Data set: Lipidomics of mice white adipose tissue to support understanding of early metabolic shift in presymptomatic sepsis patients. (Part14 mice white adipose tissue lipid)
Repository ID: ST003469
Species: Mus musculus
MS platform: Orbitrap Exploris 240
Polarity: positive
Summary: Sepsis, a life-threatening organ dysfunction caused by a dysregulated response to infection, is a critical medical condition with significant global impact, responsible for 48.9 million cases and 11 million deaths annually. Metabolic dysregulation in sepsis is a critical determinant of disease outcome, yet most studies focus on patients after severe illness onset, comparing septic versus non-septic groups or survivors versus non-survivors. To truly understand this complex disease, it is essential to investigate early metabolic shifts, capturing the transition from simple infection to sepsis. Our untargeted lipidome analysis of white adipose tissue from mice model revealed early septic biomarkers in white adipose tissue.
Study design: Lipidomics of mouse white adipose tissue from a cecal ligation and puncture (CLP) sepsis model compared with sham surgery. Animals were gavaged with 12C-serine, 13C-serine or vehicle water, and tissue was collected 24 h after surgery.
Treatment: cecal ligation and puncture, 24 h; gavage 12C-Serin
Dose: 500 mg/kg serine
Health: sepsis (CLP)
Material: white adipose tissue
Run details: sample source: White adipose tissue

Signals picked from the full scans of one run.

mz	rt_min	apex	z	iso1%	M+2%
243.183	0.56	1.9e7	2	30	-
384.772	0.56	1.1e7	2	50	-
485.358	0.56	1.1e7	1	30	5
202.180	0.57	3.5e7	1	12	-
316.212	0.58	3.8e7	-	-	-
221.111	0.61	1.1e9	1	12	5
238.099	0.62	3.3e9	1	14	33
207.057	0.62	1.7e8	1	15	34
220.089	0.62	1.2e8	1	16	27
239.097	0.62	1.2e7	-	-	-
240.080	0.62	9.0e6	-	-	-
241.093	0.62	3.8e6	-	-	-
202.078	0.63	5.5e7	1	13	-
203.086	0.63	1.2e7	-	-	-
227.448	0.63	3.7e6	-	-	-
430.244	0.64	5.4e6	-	-	-
227.452	0.64	2.7e6	-	-	-
238.112	0.65	1.5e7	-	-	-
238.120	0.65	6.0e6	-	-	-
713.421	0.68	2.5e6	-	-	-
205.079	0.72	1.7e7	1	14	4
613.351	0.72	8.0e6	1	36	34
376.259	0.73	1.3e7	1	20	-
449.349	0.74	3.8e7	1	28	5
393.286	0.74	1.5e7	1	27	-
477.380	0.74	3.0e6	1	35	-
415.211	0.75	3.3e8	1	27	4
488.301	0.75	1.8e8	1	32	6
432.238	0.75	9.8e7	1	26	5
460.269	0.75	8.2e7	1	30	5
652.304	0.75	6.2e7	1	41	34
474.285	0.75	2.2e7	1	32	7
846.442	0.75	7.3e6	1	62	21
453.167	0.75	6.3e6	1	23	9
458.253	0.75	5.5e6	-	-	-
397.201	0.75	5.2e6	1	20	-
295.118	0.75	4.9e6	1	15	-
502.316	0.75	3.4e6	1	48	-
281.138	0.76	8.9e6	1	14	-
437.193	0.76	3.6e6	1	37	-
